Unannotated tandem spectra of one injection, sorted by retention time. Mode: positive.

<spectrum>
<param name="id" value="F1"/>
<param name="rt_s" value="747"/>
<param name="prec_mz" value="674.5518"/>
<peaks>
<ion mz="332.2592" intensity="19"/>
<ion mz="365.2984" intensity="17"/>
<ion mz="557.2473" intensity="16"/>
<ion mz="563.5507" intensity="16"/>
<ion mz="656.5381" intensity="60"/>
<ion mz="657.5531" intensity="24"/>
<ion mz="658.5505" intensity="19"/>
<ion mz="671.4849" intensity="17"/>
<ion mz="672.4922" intensity="19"/>
<ion mz="674.5506" intensity="999"/>
</peaks>
</spectrum>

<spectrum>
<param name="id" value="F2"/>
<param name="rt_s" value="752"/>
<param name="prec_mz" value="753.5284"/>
<peaks>
<ion mz="202.0832" intensity="987"/>
<ion mz="313.1505" intensity="459"/>
<ion mz="325.1506" intensity="999"/>
<ion mz="326.1555" intensity="230"/>
<ion mz="327.1685" intensity="208"/>
<ion mz="441.3832" intensity="509"/>
<ion mz="442.3865" intensity="200"/>
<ion mz="451.3623" intensity="189"/>
<ion mz="628.4460" intensity="188"/>
<ion mz="753.5272" intensity="786"/>
</peaks>
</spectrum>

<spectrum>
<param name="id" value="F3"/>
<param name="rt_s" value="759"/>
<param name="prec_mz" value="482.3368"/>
<peaks>
<ion mz="163.1486" intensity="106"/>
<ion mz="165.0920" intensity="66"/>
<ion mz="186.0665" intensity="150"/>
<ion mz="187.0712" intensity="132"/>
<ion mz="203.0655" intensity="66"/>
<ion mz="319.2605" intensity="504"/>
<ion mz="320.2701" intensity="125"/>
<ion mz="418.0733" intensity="74"/>
<ion mz="479.3446" intensity="86"/>
<ion mz="482.3360" intensity="999"/>
</peaks>
</spectrum>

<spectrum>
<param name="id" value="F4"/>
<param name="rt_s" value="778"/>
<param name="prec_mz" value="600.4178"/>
<peaks>
<ion mz="157.1041" intensity="498"/>
<ion mz="160.0890" intensity="999"/>
<ion mz="179.1443" intensity="368"/>
<ion mz="181.1239" intensity="426"/>
<ion mz="197.1378" intensity="548"/>
<ion mz="221.1477" intensity="634"/>
<ion mz="286.1909" intensity="465"/>
<ion mz="299.2040" intensity="576"/>
<ion mz="598.4669" intensity="421"/>
<ion mz="598.5237" intensity="457"/>
</peaks>
</spectrum>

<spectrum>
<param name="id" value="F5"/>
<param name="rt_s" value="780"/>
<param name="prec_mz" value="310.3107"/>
<peaks>
<ion mz="91.0543" intensity="93"/>
<ion mz="109.1119" intensity="47"/>
<ion mz="113.0651" intensity="47"/>
<ion mz="120.0865" intensity="44"/>
<ion mz="153.1273" intensity="45"/>
<ion mz="217.9909" intensity="46"/>
<ion mz="231.2100" intensity="59"/>
<ion mz="237.0986" intensity="47"/>
<ion mz="249.1354" intensity="55"/>
<ion mz="310.3096" intensity="999"/>
</peaks>
</spectrum>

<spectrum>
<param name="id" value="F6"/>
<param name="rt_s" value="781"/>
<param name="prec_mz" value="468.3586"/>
<peaks>
<ion mz="186.0656" intensity="298"/>
<ion mz="187.0696" intensity="59"/>
<ion mz="195.8340" intensity="36"/>
<ion mz="204.0779" intensity="48"/>
<ion mz="242.1138" intensity="37"/>
<ion mz="305.2802" intensity="219"/>
<ion mz="306.2818" intensity="70"/>
<ion mz="387.1843" intensity="49"/>
<ion mz="465.3654" intensity="57"/>
<ion mz="468.3589" intensity="999"/>
</peaks>
</spectrum>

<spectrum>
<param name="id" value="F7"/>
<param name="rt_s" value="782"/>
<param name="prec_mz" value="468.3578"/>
<peaks>
<ion mz="165.0907" intensity="40"/>
<ion mz="179.0791" intensity="27"/>
<ion mz="186.0643" intensity="280"/>
<ion mz="187.0694" intensity="56"/>
<ion mz="188.0764" intensity="25"/>
<ion mz="199.0303" intensity="24"/>
<ion mz="305.2805" intensity="150"/>
<ion mz="306.2816" intensity="62"/>
<ion mz="307.2949" intensity="26"/>
<ion mz="468.3571" intensity="999"/>
</peaks>
</spectrum>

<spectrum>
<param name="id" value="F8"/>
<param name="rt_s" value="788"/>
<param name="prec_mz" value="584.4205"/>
<peaks>
<ion mz="286.1315" intensity="94"/>
<ion mz="299.1393" intensity="999"/>
<ion mz="300.1421" intensity="210"/>
<ion mz="301.1535" intensity="107"/>
</peaks>
</spectrum>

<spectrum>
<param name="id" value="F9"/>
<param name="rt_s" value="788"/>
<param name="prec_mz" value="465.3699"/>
<peaks>
<ion mz="141.0024" intensity="161"/>
<ion mz="165.0903" intensity="999"/>
<ion mz="166.0948" intensity="324"/>
<ion mz="173.0112" intensity="168"/>
<ion mz="177.0922" intensity="143"/>
<ion mz="186.0646" intensity="630"/>
<ion mz="305.2817" intensity="712"/>
<ion mz="359.2136" intensity="143"/>
<ion mz="395.2424" intensity="156"/>
<ion mz="465.3654" intensity="383"/>
</peaks>
</spectrum>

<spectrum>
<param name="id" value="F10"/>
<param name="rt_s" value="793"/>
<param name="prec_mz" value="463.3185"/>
<peaks>
<ion mz="116.9939" intensity="99"/>
<ion mz="137.0952" intensity="155"/>
<ion mz="165.0919" intensity="748"/>
<ion mz="179.1401" intensity="107"/>
<ion mz="179.1747" intensity="97"/>
<ion mz="223.0945" intensity="145"/>
<ion mz="325.1617" intensity="98"/>
<ion mz="341.2003" intensity="219"/>
<ion mz="377.2242" intensity="107"/>
<ion mz="463.3156" intensity="999"/>
</peaks>
</spectrum>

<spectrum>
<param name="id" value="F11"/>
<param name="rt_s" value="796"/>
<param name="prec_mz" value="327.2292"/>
<peaks>
<ion mz="123.1244" intensity="129"/>
<ion mz="125.1108" intensity="118"/>
<ion mz="179.0816" intensity="125"/>
<ion mz="189.1272" intensity="130"/>
<ion mz="221.9114" intensity="127"/>
<ion mz="256.2657" intensity="173"/>
<ion mz="285.2733" intensity="127"/>
<ion mz="286.2807" intensity="216"/>
<ion mz="325.2113" intensity="247"/>
<ion mz="327.2287" intensity="999"/>
</peaks>
</spectrum>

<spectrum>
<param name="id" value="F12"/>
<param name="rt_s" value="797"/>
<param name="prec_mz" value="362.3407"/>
<peaks>
<ion mz="98.0573" intensity="110"/>
<ion mz="109.1014" intensity="169"/>
<ion mz="111.1204" intensity="123"/>
<ion mz="137.1347" intensity="117"/>
<ion mz="157.1004" intensity="108"/>
<ion mz="163.0733" intensity="108"/>
<ion mz="166.0285" intensity="125"/>
<ion mz="166.1213" intensity="173"/>
<ion mz="210.1906" intensity="133"/>
<ion mz="362.3420" intensity="999"/>
</peaks>
</spectrum>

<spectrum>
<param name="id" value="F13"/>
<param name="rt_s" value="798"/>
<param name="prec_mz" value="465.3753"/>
<peaks>
<ion mz="95.0983" intensity="55"/>
<ion mz="140.0683" intensity="81"/>
<ion mz="140.1445" intensity="46"/>
<ion mz="170.9980" intensity="52"/>
<ion mz="173.0146" intensity="74"/>
<ion mz="189.1763" intensity="52"/>
<ion mz="303.2682" intensity="92"/>
<ion mz="341.2043" intensity="77"/>
<ion mz="359.2084" intensity="70"/>
<ion mz="465.3783" intensity="999"/>
</peaks>
</spectrum>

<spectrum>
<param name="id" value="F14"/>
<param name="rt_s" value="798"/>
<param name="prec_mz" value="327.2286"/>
<peaks>
<ion mz="66.9422" intensity="100"/>
<ion mz="93.0681" intensity="96"/>
<ion mz="137.9646" intensity="95"/>
<ion mz="171.1228" intensity="110"/>
<ion mz="194.2015" intensity="92"/>
<ion mz="245.8876" intensity="130"/>
<ion mz="256.2622" intensity="143"/>
<ion mz="284.3004" intensity="138"/>
<ion mz="325.2115" intensity="114"/>
<ion mz="327.2287" intensity="999"/>
</peaks>
</spectrum>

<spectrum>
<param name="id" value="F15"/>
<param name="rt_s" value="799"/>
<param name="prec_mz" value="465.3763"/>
<peaks>
<ion mz="106.0665" intensity="106"/>
<ion mz="152.9956" intensity="122"/>
<ion mz="165.0922" intensity="158"/>
<ion mz="166.0874" intensity="106"/>
<ion mz="197.0623" intensity="161"/>
<ion mz="200.1324" intensity="108"/>
<ion mz="229.1289" intensity="140"/>
<ion mz="341.1752" intensity="140"/>
<ion mz="463.2966" intensity="134"/>
<ion mz="465.3768" intensity="999"/>
</peaks>
</spectrum>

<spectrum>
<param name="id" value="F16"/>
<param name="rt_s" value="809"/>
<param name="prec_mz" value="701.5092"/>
<peaks>
<ion mz="177.1001" intensity="38"/>
<ion mz="183.1126" intensity="43"/>
<ion mz="190.1263" intensity="39"/>
<ion mz="301.1514" intensity="57"/>
<ion mz="306.2742" intensity="45"/>
<ion mz="413.2660" intensity="161"/>
<ion mz="414.2657" intensity="69"/>
<ion mz="554.3724" intensity="44"/>
<ion mz="698.5613" intensity="41"/>
<ion mz="701.5107" intensity="999"/>
</peaks>
</spectrum>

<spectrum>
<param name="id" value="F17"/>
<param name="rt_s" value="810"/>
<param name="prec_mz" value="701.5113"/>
<peaks>
<ion mz="227.0696" intensity="64"/>
<ion mz="306.2760" intensity="74"/>
<ion mz="314.2826" intensity="70"/>
<ion mz="324.2948" intensity="88"/>
<ion mz="344.1041" intensity="61"/>
<ion mz="413.2659" intensity="155"/>
<ion mz="496.3684" intensity="105"/>
<ion mz="697.5215" intensity="77"/>
<ion mz="699.5200" intensity="72"/>
<ion mz="701.5101" intensity="999"/>
</peaks>
</spectrum>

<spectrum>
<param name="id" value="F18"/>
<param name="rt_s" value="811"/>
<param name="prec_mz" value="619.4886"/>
<peaks>
<ion mz="289.9420" intensity="184"/>
<ion mz="321.2397" intensity="173"/>
<ion mz="351.9620" intensity="160"/>
<ion mz="475.9946" intensity="209"/>
<ion mz="477.9928" intensity="544"/>
<ion mz="540.0052" intensity="999"/>
<ion mz="558.0164" intensity="175"/>
<ion mz="561.2824" intensity="199"/>
<ion mz="617.4802" intensity="380"/>
<ion mz="619.4901" intensity="496"/>
</peaks>
</spectrum>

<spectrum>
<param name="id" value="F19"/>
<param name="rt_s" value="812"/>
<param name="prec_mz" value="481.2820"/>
<peaks>
<ion mz="105.0699" intensity="165"/>
<ion mz="140.0715" intensity="100"/>
<ion mz="155.9713" intensity="91"/>
<ion mz="217.1169" intensity="86"/>
<ion mz="224.9330" intensity="87"/>
<ion mz="320.1842" intensity="95"/>
<ion mz="325.2118" intensity="135"/>
<ion mz="343.2307" intensity="104"/>
<ion mz="478.3296" intensity="130"/>
<ion mz="481.2801" intensity="999"/>
</peaks>
</spectrum>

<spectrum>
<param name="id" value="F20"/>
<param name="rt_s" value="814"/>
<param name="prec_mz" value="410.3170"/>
<peaks>
<ion mz="95.0897" intensity="307"/>
<ion mz="149.1340" intensity="332"/>
<ion mz="151.0753" intensity="999"/>
<ion mz="163.0732" intensity="244"/>
<ion mz="165.0909" intensity="388"/>
<ion mz="189.0889" intensity="225"/>
<ion mz="191.1072" intensity="686"/>
<ion mz="203.1054" intensity="364"/>
<ion mz="217.1255" intensity="270"/>
<ion mz="218.1278" intensity="217"/>
</peaks>
</spectrum>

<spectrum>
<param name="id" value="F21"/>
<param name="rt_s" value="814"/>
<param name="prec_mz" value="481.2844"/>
<peaks>
<ion mz="138.1024" intensity="307"/>
<ion mz="147.1215" intensity="267"/>
<ion mz="157.1054" intensity="271"/>
<ion mz="161.1321" intensity="285"/>
<ion mz="171.1176" intensity="260"/>
<ion mz="196.1287" intensity="249"/>
<ion mz="233.2058" intensity="260"/>
<ion mz="264.2607" intensity="260"/>
<ion mz="406.2255" intensity="274"/>
<ion mz="481.2811" intensity="999"/>
</peaks>
</spectrum>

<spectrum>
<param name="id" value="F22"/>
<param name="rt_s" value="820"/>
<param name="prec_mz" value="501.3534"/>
<peaks>
<ion mz="57.0028" intensity="145"/>
<ion mz="125.0952" intensity="139"/>
<ion mz="134.0701" intensity="139"/>
<ion mz="148.0754" intensity="139"/>
<ion mz="148.1069" intensity="137"/>
<ion mz="343.1424" intensity="141"/>
<ion mz="375.2856" intensity="231"/>
<ion mz="411.3335" intensity="139"/>
<ion mz="499.3782" intensity="158"/>
<ion mz="501.3559" intensity="999"/>
</peaks>
</spectrum>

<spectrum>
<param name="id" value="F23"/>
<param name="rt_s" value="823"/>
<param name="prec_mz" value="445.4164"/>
<peaks>
<ion mz="148.1138" intensity="122"/>
<ion mz="165.0898" intensity="123"/>
<ion mz="209.1707" intensity="94"/>
<ion mz="231.1313" intensity="149"/>
<ion mz="372.3621" intensity="514"/>
<ion mz="373.3635" intensity="195"/>
<ion mz="389.3872" intensity="456"/>
<ion mz="443.3319" intensity="101"/>
<ion mz="443.4031" intensity="169"/>
<ion mz="445.4176" intensity="999"/>
</peaks>
</spectrum>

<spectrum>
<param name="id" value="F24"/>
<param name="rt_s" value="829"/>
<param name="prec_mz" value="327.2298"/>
<peaks>
<ion mz="115.9651" intensity="124"/>
<ion mz="220.8711" intensity="102"/>
<ion mz="233.9026" intensity="162"/>
<ion mz="235.8990" intensity="109"/>
<ion mz="243.8811" intensity="110"/>
<ion mz="255.1732" intensity="92"/>
<ion mz="256.8926" intensity="91"/>
<ion mz="261.8968" intensity="117"/>
<ion mz="325.2139" intensity="302"/>
<ion mz="327.2277" intensity="999"/>
</peaks>
</spectrum>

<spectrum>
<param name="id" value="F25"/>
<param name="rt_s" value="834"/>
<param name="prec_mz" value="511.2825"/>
<peaks>
<ion mz="142.9386" intensity="999"/>
<ion mz="144.9309" intensity="113"/>
<ion mz="150.0242" intensity="93"/>
<ion mz="202.0802" intensity="109"/>
<ion mz="259.2375" intensity="116"/>
<ion mz="273.7835" intensity="89"/>
<ion mz="379.8034" intensity="100"/>
<ion mz="381.7997" intensity="128"/>
<ion mz="444.8093" intensity="102"/>
<ion mz="471.7897" intensity="90"/>
</peaks>
</spectrum>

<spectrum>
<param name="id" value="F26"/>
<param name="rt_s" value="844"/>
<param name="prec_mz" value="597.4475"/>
<peaks>
<ion mz="142.9384" intensity="229"/>
<ion mz="162.9084" intensity="111"/>
<ion mz="234.2179" intensity="92"/>
<ion mz="247.0126" intensity="95"/>
<ion mz="271.1686" intensity="95"/>
<ion mz="319.2320" intensity="144"/>
<ion mz="341.2088" intensity="517"/>
<ion mz="342.2117" intensity="300"/>
<ion mz="595.3881" intensity="166"/>
<ion mz="597.4507" intensity="999"/>
</peaks>
</spectrum>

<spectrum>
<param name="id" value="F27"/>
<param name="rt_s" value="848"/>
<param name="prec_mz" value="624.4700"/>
<peaks>
<ion mz="274.9283" intensity="41"/>
<ion mz="341.2113" intensity="184"/>
<ion mz="393.9757" intensity="55"/>
<ion mz="413.9780" intensity="50"/>
<ion mz="475.9904" intensity="54"/>
<ion mz="477.9882" intensity="95"/>
<ion mz="540.0037" intensity="145"/>
<ion mz="558.0136" intensity="58"/>
<ion mz="622.0317" intensity="999"/>
<ion mz="624.4718" intensity="65"/>
</peaks>
</spectrum>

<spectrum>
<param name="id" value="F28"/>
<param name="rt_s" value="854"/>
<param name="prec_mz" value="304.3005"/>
<peaks>
<ion mz="107.0886" intensity="96"/>
<ion mz="123.0783" intensity="102"/>
<ion mz="135.1135" intensity="96"/>
<ion mz="159.1151" intensity="195"/>
<ion mz="164.1006" intensity="100"/>
<ion mz="173.1379" intensity="159"/>
<ion mz="174.1369" intensity="101"/>
<ion mz="201.1563" intensity="112"/>
<ion mz="233.8958" intensity="122"/>
<ion mz="304.2999" intensity="999"/>
</peaks>
</spectrum>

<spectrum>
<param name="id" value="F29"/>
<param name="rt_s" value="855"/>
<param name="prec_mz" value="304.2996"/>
<peaks>
<ion mz="95.0868" intensity="161"/>
<ion mz="159.1000" intensity="90"/>
<ion mz="176.8702" intensity="90"/>
<ion mz="199.0767" intensity="91"/>
<ion mz="200.7912" intensity="93"/>
<ion mz="234.8985" intensity="147"/>
<ion mz="243.1881" intensity="125"/>
<ion mz="246.8659" intensity="94"/>
<ion mz="278.9952" intensity="108"/>
<ion mz="304.3012" intensity="999"/>
</peaks>
</spectrum>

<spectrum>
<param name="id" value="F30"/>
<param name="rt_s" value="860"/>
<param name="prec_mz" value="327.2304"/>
<peaks>
<ion mz="215.8901" intensity="124"/>
<ion mz="216.8851" intensity="81"/>
<ion mz="220.8643" intensity="119"/>
<ion mz="230.8652" intensity="86"/>
<ion mz="233.9022" intensity="113"/>
<ion mz="235.8953" intensity="119"/>
<ion mz="243.8821" intensity="79"/>
<ion mz="284.2858" intensity="80"/>
<ion mz="325.2095" intensity="149"/>
<ion mz="327.2303" intensity="999"/>
</peaks>
</spectrum>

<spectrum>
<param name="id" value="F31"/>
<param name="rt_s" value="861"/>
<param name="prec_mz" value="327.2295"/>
<peaks>
<ion mz="91.0543" intensity="142"/>
<ion mz="115.9649" intensity="109"/>
<ion mz="210.8841" intensity="94"/>
<ion mz="220.8670" intensity="140"/>
<ion mz="233.8991" intensity="125"/>
<ion mz="238.8771" intensity="96"/>
<ion mz="243.8831" intensity="113"/>
<ion mz="261.8963" intensity="131"/>
<ion mz="325.2131" intensity="114"/>
<ion mz="327.2304" intensity="999"/>
</peaks>
</spectrum>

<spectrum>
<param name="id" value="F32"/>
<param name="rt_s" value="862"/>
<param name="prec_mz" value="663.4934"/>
<peaks>
<ion mz="183.0941" intensity="71"/>
<ion mz="316.2062" intensity="72"/>
<ion mz="369.1572" intensity="74"/>
<ion mz="387.2432" intensity="85"/>
<ion mz="421.2658" intensity="145"/>
<ion mz="576.4628" intensity="297"/>
<ion mz="646.4827" intensity="89"/>
<ion mz="661.4536" intensity="79"/>
<ion mz="661.4989" intensity="159"/>
<ion mz="663.4919" intensity="999"/>
</peaks>
</spectrum>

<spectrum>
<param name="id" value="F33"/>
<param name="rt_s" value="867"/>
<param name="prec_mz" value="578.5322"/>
<peaks>
<ion mz="101.0905" intensity="126"/>
<ion mz="164.9230" intensity="182"/>
<ion mz="180.1527" intensity="124"/>
<ion mz="193.1616" intensity="133"/>
<ion mz="406.2581" intensity="126"/>
<ion mz="560.5244" intensity="202"/>
<ion mz="561.5134" intensity="169"/>
<ion mz="576.5308" intensity="210"/>
<ion mz="576.6405" intensity="165"/>
<ion mz="578.5291" intensity="999"/>
</peaks>
</spectrum>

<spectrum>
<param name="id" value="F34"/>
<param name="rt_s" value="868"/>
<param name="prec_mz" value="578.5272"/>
<peaks>
<ion mz="164.9196" intensity="302"/>
<ion mz="187.0012" intensity="145"/>
<ion mz="413.2666" intensity="159"/>
<ion mz="415.2922" intensity="141"/>
<ion mz="531.7142" intensity="128"/>
<ion mz="553.5167" intensity="143"/>
<ion mz="560.5236" intensity="135"/>
<ion mz="575.4288" intensity="145"/>
<ion mz="576.5300" intensity="246"/>
<ion mz="578.5277" intensity="999"/>
</peaks>
</spectrum>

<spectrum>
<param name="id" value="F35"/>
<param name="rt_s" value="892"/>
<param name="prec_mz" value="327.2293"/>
<peaks>
<ion mz="186.2253" intensity="83"/>
<ion mz="189.1249" intensity="84"/>
<ion mz="215.8881" intensity="185"/>
<ion mz="217.8837" intensity="77"/>
<ion mz="221.8674" intensity="88"/>
<ion mz="235.8978" intensity="96"/>
<ion mz="243.8841" intensity="184"/>
<ion mz="263.9093" intensity="96"/>
<ion mz="325.2136" intensity="110"/>
<ion mz="327.2298" intensity="999"/>
</peaks>
</spectrum>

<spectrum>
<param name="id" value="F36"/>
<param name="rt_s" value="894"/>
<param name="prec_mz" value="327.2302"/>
<peaks>
<ion mz="115.9652" intensity="206"/>
<ion mz="186.2227" intensity="254"/>
<ion mz="192.8727" intensity="157"/>
<ion mz="215.8873" intensity="303"/>
<ion mz="233.8960" intensity="187"/>
<ion mz="243.8861" intensity="208"/>
<ion mz="245.8871" intensity="165"/>
<ion mz="253.9085" intensity="154"/>
<ion mz="325.2140" intensity="199"/>
<ion mz="327.2306" intensity="999"/>
</peaks>
</spectrum>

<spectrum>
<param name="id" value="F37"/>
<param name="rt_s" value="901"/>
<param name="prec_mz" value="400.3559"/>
<peaks>
<ion mz="158.9598" intensity="127"/>
<ion mz="172.1345" intensity="328"/>
<ion mz="185.0115" intensity="157"/>
<ion mz="187.0448" intensity="165"/>
<ion mz="193.1286" intensity="127"/>
<ion mz="225.0288" intensity="149"/>
<ion mz="300.1287" intensity="153"/>
<ion mz="309.1823" intensity="151"/>
<ion mz="324.2059" intensity="133"/>
<ion mz="400.3561" intensity="999"/>
</peaks>
</spectrum>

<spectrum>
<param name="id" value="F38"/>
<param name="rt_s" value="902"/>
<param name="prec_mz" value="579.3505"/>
<peaks>
<ion mz="163.9046" intensity="92"/>
<ion mz="169.0518" intensity="89"/>
<ion mz="227.9634" intensity="99"/>
<ion mz="247.0129" intensity="93"/>
<ion mz="250.2506" intensity="87"/>
<ion mz="298.2824" intensity="105"/>
<ion mz="340.2877" intensity="102"/>
<ion mz="411.2540" intensity="100"/>
<ion mz="577.3754" intensity="124"/>
<ion mz="579.3531" intensity="999"/>
</peaks>
</spectrum>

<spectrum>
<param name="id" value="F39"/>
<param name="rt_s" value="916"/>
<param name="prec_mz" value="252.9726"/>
<peaks>
<ion mz="115.9646" intensity="429"/>
<ion mz="116.9704" intensity="182"/>
<ion mz="117.9597" intensity="999"/>
<ion mz="118.9622" intensity="156"/>
<ion mz="127.9573" intensity="147"/>
<ion mz="152.0569" intensity="121"/>
<ion mz="167.0985" intensity="147"/>
<ion mz="178.9862" intensity="144"/>
<ion mz="184.9818" intensity="123"/>
<ion mz="196.1040" intensity="126"/>
</peaks>
</spectrum>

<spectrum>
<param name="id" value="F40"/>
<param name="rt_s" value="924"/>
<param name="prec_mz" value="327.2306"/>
<peaks>
<ion mz="115.9626" intensity="161"/>
<ion mz="180.9474" intensity="105"/>
<ion mz="215.8896" intensity="155"/>
<ion mz="217.8822" intensity="132"/>
<ion mz="220.8666" intensity="234"/>
<ion mz="228.9033" intensity="109"/>
<ion mz="233.8991" intensity="187"/>
<ion mz="238.8812" intensity="159"/>
<ion mz="325.2177" intensity="180"/>
<ion mz="327.2312" intensity="999"/>
</peaks>
</spectrum>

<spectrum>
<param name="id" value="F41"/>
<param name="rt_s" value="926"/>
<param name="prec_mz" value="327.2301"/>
<peaks>
<ion mz="115.9653" intensity="167"/>
<ion mz="210.8837" intensity="269"/>
<ion mz="215.8909" intensity="222"/>
<ion mz="220.8690" intensity="181"/>
<ion mz="228.8949" intensity="187"/>
<ion mz="233.9002" intensity="335"/>
<ion mz="235.8951" intensity="194"/>
<ion mz="243.8860" intensity="221"/>
<ion mz="251.9113" intensity="242"/>
<ion mz="327.2291" intensity="999"/>
</peaks>
</spectrum>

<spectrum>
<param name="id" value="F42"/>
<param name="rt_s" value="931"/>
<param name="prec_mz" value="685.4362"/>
<peaks>
<ion mz="239.0466" intensity="57"/>
<ion mz="273.1797" intensity="53"/>
<ion mz="294.2115" intensity="60"/>
<ion mz="383.2292" intensity="66"/>
<ion mz="552.2515" intensity="69"/>
<ion mz="629.2798" intensity="54"/>
<ion mz="643.1072" intensity="60"/>
<ion mz="644.4741" intensity="54"/>
<ion mz="683.4890" intensity="105"/>
<ion mz="685.4344" intensity="999"/>
</peaks>
</spectrum>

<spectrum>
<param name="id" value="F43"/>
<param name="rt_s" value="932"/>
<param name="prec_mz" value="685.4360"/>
<peaks>
<ion mz="142.9376" intensity="109"/>
<ion mz="239.0801" intensity="118"/>
<ion mz="286.9029" intensity="100"/>
<ion mz="315.1965" intensity="97"/>
<ion mz="334.0649" intensity="88"/>
<ion mz="375.1739" intensity="102"/>
<ion mz="439.2962" intensity="88"/>
<ion mz="611.5596" intensity="99"/>
<ion mz="683.4424" intensity="161"/>
<ion mz="685.4357" intensity="999"/>
</peaks>
</spectrum>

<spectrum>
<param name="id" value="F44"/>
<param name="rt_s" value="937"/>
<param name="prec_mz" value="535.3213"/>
<peaks>
<ion mz="155.0645" intensity="103"/>
<ion mz="193.0486" intensity="109"/>
<ion mz="228.8919" intensity="124"/>
<ion mz="236.8847" intensity="103"/>
<ion mz="267.0574" intensity="103"/>
<ion mz="339.1927" intensity="109"/>
<ion mz="366.1313" intensity="110"/>
<ion mz="369.1155" intensity="109"/>
<ion mz="376.2220" intensity="105"/>
<ion mz="535.3271" intensity="999"/>
</peaks>
</spectrum>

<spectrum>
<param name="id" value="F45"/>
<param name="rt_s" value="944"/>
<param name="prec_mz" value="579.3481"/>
<peaks>
<ion mz="135.0918" intensity="129"/>
<ion mz="267.1317" intensity="115"/>
<ion mz="271.1591" intensity="116"/>
<ion mz="295.9728" intensity="107"/>
<ion mz="391.1526" intensity="106"/>
<ion mz="413.2610" intensity="491"/>
<ion mz="415.2835" intensity="176"/>
<ion mz="532.3240" intensity="106"/>
<ion mz="564.3205" intensity="129"/>
<ion mz="579.3508" intensity="999"/>
</peaks>
</spectrum>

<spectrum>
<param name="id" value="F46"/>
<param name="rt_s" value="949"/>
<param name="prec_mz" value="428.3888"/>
<peaks>
<ion mz="165.0915" intensity="70"/>
<ion mz="185.0115" intensity="99"/>
<ion mz="190.9965" intensity="69"/>
<ion mz="283.1276" intensity="76"/>
<ion mz="311.2178" intensity="82"/>
<ion mz="338.1573" intensity="73"/>
<ion mz="383.3221" intensity="73"/>
<ion mz="397.2503" intensity="82"/>
<ion mz="397.8448" intensity="92"/>
<ion mz="428.3917" intensity="999"/>
</peaks>
</spectrum>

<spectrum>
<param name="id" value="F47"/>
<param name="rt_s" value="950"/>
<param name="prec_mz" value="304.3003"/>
<peaks>
<ion mz="76.0404" intensity="121"/>
<ion mz="134.1142" intensity="135"/>
<ion mz="142.0787" intensity="136"/>
<ion mz="151.0154" intensity="117"/>
<ion mz="192.8802" intensity="114"/>
<ion mz="244.8827" intensity="117"/>
<ion mz="246.1236" intensity="109"/>
<ion mz="259.1359" intensity="117"/>
<ion mz="276.0420" intensity="107"/>
<ion mz="304.3004" intensity="999"/>
</peaks>
</spectrum>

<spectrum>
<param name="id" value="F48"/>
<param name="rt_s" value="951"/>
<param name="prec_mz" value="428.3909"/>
<peaks>
<ion mz="162.1257" intensity="73"/>
<ion mz="200.9888" intensity="72"/>
<ion mz="228.0987" intensity="73"/>
<ion mz="261.1975" intensity="72"/>
<ion mz="274.9961" intensity="79"/>
<ion mz="310.1215" intensity="74"/>
<ion mz="317.1761" intensity="73"/>
<ion mz="339.2477" intensity="88"/>
<ion mz="426.3947" intensity="77"/>
<ion mz="428.3919" intensity="999"/>
</peaks>
</spectrum>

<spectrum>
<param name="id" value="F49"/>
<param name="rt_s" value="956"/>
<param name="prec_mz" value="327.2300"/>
<peaks>
<ion mz="117.9615" intensity="120"/>
<ion mz="210.8831" intensity="134"/>
<ion mz="215.8896" intensity="144"/>
<ion mz="220.8669" intensity="107"/>
<ion mz="233.9040" intensity="151"/>
<ion mz="235.8908" intensity="160"/>
<ion mz="243.8844" intensity="162"/>
<ion mz="261.8952" intensity="104"/>
<ion mz="325.2157" intensity="157"/>
<ion mz="327.2311" intensity="999"/>
</peaks>
</spectrum>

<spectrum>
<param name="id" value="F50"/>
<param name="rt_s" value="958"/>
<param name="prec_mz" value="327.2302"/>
<peaks>
<ion mz="115.9640" intensity="185"/>
<ion mz="204.8596" intensity="127"/>
<ion mz="210.8854" intensity="178"/>
<ion mz="215.8906" intensity="197"/>
<ion mz="220.8676" intensity="141"/>
<ion mz="228.8915" intensity="129"/>
<ion mz="230.8690" intensity="130"/>
<ion mz="233.9012" intensity="241"/>
<ion mz="235.8989" intensity="215"/>
<ion mz="327.2289" intensity="999"/>
</peaks>
</spectrum>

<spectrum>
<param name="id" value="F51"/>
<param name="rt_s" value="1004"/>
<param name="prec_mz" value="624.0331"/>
<peaks>
<ion mz="455.9863" intensity="42"/>
<ion mz="477.9877" intensity="56"/>
<ion mz="540.0065" intensity="155"/>
<ion mz="558.0159" intensity="47"/>
<ion mz="622.0277" intensity="999"/>
</peaks>
</spectrum>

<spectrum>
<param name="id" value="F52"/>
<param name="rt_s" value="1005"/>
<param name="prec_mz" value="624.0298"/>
<peaks>
<ion mz="475.9950" intensity="44"/>
<ion mz="477.9884" intensity="54"/>
<ion mz="540.0053" intensity="152"/>
<ion mz="558.0157" intensity="58"/>
<ion mz="622.0289" intensity="999"/>
</peaks>
</spectrum>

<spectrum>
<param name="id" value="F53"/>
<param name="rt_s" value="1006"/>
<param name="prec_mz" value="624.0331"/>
<peaks>
<ion mz="393.9689" intensity="50"/>
<ion mz="477.9886" intensity="79"/>
<ion mz="540.0041" intensity="129"/>
<ion mz="558.0141" intensity="45"/>
<ion mz="622.0294" intensity="999"/>
<ion mz="624.0304" intensity="41"/>
</peaks>
</spectrum>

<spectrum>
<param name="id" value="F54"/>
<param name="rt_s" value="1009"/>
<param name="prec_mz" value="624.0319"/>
<peaks>
<ion mz="477.9871" intensity="51"/>
<ion mz="540.0062" intensity="178"/>
<ion mz="558.0145" intensity="58"/>
<ion mz="622.0291" intensity="999"/>
</peaks>
</spectrum>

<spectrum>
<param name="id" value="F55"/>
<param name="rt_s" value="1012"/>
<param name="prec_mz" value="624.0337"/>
<peaks>
<ion mz="475.9916" intensity="48"/>
<ion mz="477.9901" intensity="70"/>
<ion mz="540.0062" intensity="163"/>
<ion mz="558.0163" intensity="49"/>
<ion mz="622.0292" intensity="999"/>
</peaks>
</spectrum>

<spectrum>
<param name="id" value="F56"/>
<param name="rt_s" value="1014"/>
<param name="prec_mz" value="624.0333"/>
<peaks>
<ion mz="477.9870" intensity="69"/>
<ion mz="540.0048" intensity="144"/>
<ion mz="558.0153" intensity="56"/>
<ion mz="622.0287" intensity="999"/>
</peaks>
</spectrum>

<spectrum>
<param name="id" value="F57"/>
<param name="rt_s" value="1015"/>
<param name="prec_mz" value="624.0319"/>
<peaks>
<ion mz="393.9693" intensity="40"/>
<ion mz="475.9939" intensity="43"/>
<ion mz="477.9888" intensity="68"/>
<ion mz="540.0042" intensity="123"/>
<ion mz="558.0148" intensity="47"/>
<ion mz="622.0294" intensity="999"/>
</peaks>
</spectrum>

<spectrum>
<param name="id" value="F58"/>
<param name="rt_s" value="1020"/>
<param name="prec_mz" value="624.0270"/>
<peaks>
<ion mz="393.9660" intensity="42"/>
<ion mz="477.9846" intensity="58"/>
<ion mz="540.0002" intensity="127"/>
<ion mz="558.0096" intensity="56"/>
<ion mz="622.0229" intensity="999"/>
</peaks>
</spectrum>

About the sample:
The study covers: Homo sapiens, Rattus norvegicus
Instrument: maXis
Preparation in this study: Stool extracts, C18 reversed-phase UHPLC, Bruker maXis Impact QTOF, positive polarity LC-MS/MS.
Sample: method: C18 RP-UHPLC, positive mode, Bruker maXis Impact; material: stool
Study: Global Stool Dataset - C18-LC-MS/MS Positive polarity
